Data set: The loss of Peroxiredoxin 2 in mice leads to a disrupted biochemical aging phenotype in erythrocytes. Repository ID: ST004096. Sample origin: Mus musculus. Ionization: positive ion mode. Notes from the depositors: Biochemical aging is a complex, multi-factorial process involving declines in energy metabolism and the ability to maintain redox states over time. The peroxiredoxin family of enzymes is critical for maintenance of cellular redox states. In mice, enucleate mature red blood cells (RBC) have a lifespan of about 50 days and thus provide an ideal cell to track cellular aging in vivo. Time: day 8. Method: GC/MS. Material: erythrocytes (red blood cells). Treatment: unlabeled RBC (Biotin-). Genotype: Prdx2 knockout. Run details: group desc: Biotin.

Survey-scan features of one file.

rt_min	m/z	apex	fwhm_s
5.32	89.4	1.3e5	1
5.32	79.1	1.3e5	2
5.32	133.1	1.2e5	2
5.32	65.9	1.1e5	2
5.32	59.1	1.1e5	2
5.32	117.1	1.1e5	1
5.32	120.1	9.5e4	2
5.32	103.1	8.2e4	2
5.32	56.3	8.0e4	2
5.32	145.5	6.9e4	2
5.32	104.2	6.7e4	2
5.32	115.2	6.5e4	2
5.32	90.2	2.2e5	1
5.32	57.1	1.5e5	2
5.32	89.0	1.2e5	2
5.32	70.1	9.7e4	2
5.32	66.2	7.9e4	2
5.32	119.2	7.7e4	3
5.32	64.0	6.4e4	1
5.32	115.0	6.4e4	2
5.32	84.1	7.5e4	1
5.35	130.3	6.6e4	1
5.35	206.1	7.2e4	2
5.37	187.6	6.3e4	2
5.37	188.1	2.5e5	2
5.37	144.1	2.5e5	1
5.37	189.1	7.0e4	1
5.37	66.3	7.0e4	2
5.38	202.2	8.1e4	2
5.39	211.2	8.5e4	1
5.39	132.8	8.3e4	1
5.39	163.2	6.7e4	2
5.40	119.2	7.6e4	1
5.41	169.9	8.5e4	3
5.41	131.1	1.3e5	2
5.41	71.6	1.2e5	2
5.41	262.2	1.2e5	1
5.41	232.3	7.9e4	1
5.41	246.9	7.5e4	1
5.41	187.2	6.7e4	1
5.42	146.2	2.9e5	1
5.42	245.2	2.5e5	1
5.42	276.2	1.9e5	1
5.42	168.1	1.6e5	1
5.42	244.6	1.6e5	1
5.42	59.2	1.6e5	1
5.42	145.4	1.5e5	1
5.42	130.0	1.3e5	2
5.42	172.1	1.2e5	1
5.42	189.1	1.1e5	1
5.42	224.1	1.1e5	1
5.42	132.2	1.1e5	1
5.42	219.4	8.1e4	2
5.42	144.3	6.9e4	3
5.42	150.1	6.6e4	1
5.42	190.2	6.4e4	1
5.42	151.1	3.1e5	1
5.42	191.1	2.4e5	1
5.42	171.2	2.1e5	1
5.42	232.0	1.9e5	1
5.42	133.0	1.7e5	1
5.42	100.0	1.6e5	1
5.42	209.2	1.4e5	1
5.42	205.2	1.3e5	1
5.42	193.1	8.9e4	3
5.42	159.1	8.7e4	1
5.42	174.1	8.1e4	1
5.42	252.1	8.0e4	1
5.42	115.4	7.5e4	1
5.42	154.7	6.3e4	1
5.42	281.3	1.0e5	3
5.43	116.2	6.4e4	3
5.44	191.5	9.2e4	2
5.44	125.3	1.5e5	1
5.44	96.9	8.4e4	1
5.44	96.3	7.4e4	3
5.45	112.2	9.8e4	2
5.45	55.2	8.9e4	3
5.45	186.4	7.0e4	2
5.45	119.8	6.7e4	3
5.45	98.0	1.4e5	2
5.46	86.1	1.9e5	1
5.46	69.0	1.5e5	6
5.46	57.1	6.5e4	3
5.48	211.3	9.0e4	1
5.49	58.1	1.1e5	6
5.49	188.1	1.3e5	2
5.49	96.0	8.7e4	2
5.49	119.0	7.1e4	1
5.52	131.1	8.9e4	1
5.52	144.1	7.6e4	1
5.53	102.2	8.8e4	1
5.53	176.2	7.8e4	1
5.53	66.1	6.2e4	6
5.54	145.9	6.3e4	2
5.54	69.1	1.2e5	4
5.54	393.2	6.6e4	2
5.55	392.1	1.2e5	2
5.55	96.1	7.7e4	2
5.55	131.1	9.2e4	2
5.56	336.1	1.9e5	1
5.56	208.1	1.8e5	2
5.56	252.1	1.5e5	1
5.56	191.4	1.4e5	2
5.56	209.1	1.4e5	2
5.56	99.7	1.4e5	2
5.56	191.1	1.4e5	2
5.56	95.0	8.5e4	1
5.56	114.2	7.1e4	1
5.56	150.9	6.7e4	2
5.56	103.1	6.3e4	1
5.56	205.2	2.7e5	1
5.56	100.2	2.2e5	2
5.56	188.0	2.1e5	2
5.56	224.2	1.9e5	1
5.56	249.1	1.7e5	1
5.56	168.0	1.5e5	1
5.56	193.1	1.5e5	2
5.56	189.1	1.5e5	1
5.56	216.1	1.4e5	1
5.56	133.0	1.4e5	2
5.56	206.2	1.3e5	2
5.56	59.1	1.2e5	1
5.56	232.0	1.1e5	1
5.56	247.3	1.0e5	1
5.56	172.1	9.9e4	2
5.56	158.1	7.3e4	1
5.56	151.2	6.2e4	2
5.56	70.2	6.1e4	2
5.57	148.2	2.6e5	1
5.57	188.3	1.8e5	1
5.57	190.1	6.4e4	1
5.57	146.1	1.2e5	2
5.58	206.5	1.9e5	2
5.59	120.2	8.3e4	1
5.61	208.3	1.2e5	1
5.61	198.2	2.1e5	2
5.63	221.2	2.7e5	1
5.63	191.2	1.8e5	2
5.63	242.2	1.7e5	1
5.63	145.0	1.1e5	2
5.63	316.0	9.1e4	1
5.63	268.2	7.5e4	1
5.63	134.0	7.4e4	1
5.63	222.2	7.2e4	1
5.63	244.0	7.0e4	1
5.63	172.6	6.4e4	1
5.63	132.1	6.4e4	2
5.63	133.1	3.0e5	1
5.63	146.1	2.7e5	2
5.63	177.1	2.5e5	1
5.63	100.0	2.1e5	2
5.63	243.2	1.9e5	1
5.63	158.0	1.8e5	1
5.63	117.0	1.8e5	1
5.63	175.1	1.6e5	1
5.63	76.1	1.5e5	3
5.63	168.1	1.4e5	1
5.63	150.1	1.4e5	1
5.63	59.1	1.2e5	2
5.63	178.1	1.0e5	1
5.63	66.3	1.0e5	1
5.63	119.1	9.5e4	1
5.63	95.8	8.7e4	2
5.63	135.0	8.6e4	2
5.63	224.2	8.3e4	1
5.63	57.1	8.1e4	2
5.63	176.1	7.5e4	2
5.63	143.1	6.3e4	1
5.64	266.1	1.8e5	2
5.64	58.2	1.6e5	1
5.64	188.2	1.4e5	3
5.64	145.4	1.4e5	2
5.64	220.7	1.2e5	1
5.64	173.1	8.5e4	1
5.64	267.1	8.0e4	2
5.64	223.4	7.3e4	1
5.64	117.2	6.7e4	2
5.64	114.9	6.5e4	2
5.64	281.1	3.1e5	2
5.64	282.2	1.0e5	2
5.64	71.1	7.9e4	2
5.64	56.1	6.3e4	2
5.65	76.3	8.3e4	2
5.66	70.1	6.5e4	1
5.67	208.2	1.3e5	3
5.68	131.3	8.6e4	1
5.68	95.3	8.0e4	1
5.69	206.5	2.0e5	1
5.69	130.7	7.9e4	2
5.69	133.1	7.0e4	5
5.69	70.1	1.1e5	2
5.69	280.7	1.0e5	2
5.69	97.8	7.5e4	2
5.69	56.1	1.3e5	2
5.70	99.5	1.3e5	1
5.70	190.5	7.3e4	3
5.70	392.2	6.4e4	1
5.71	86.2	8.8e4	2
5.71	66.1	7.7e4	1
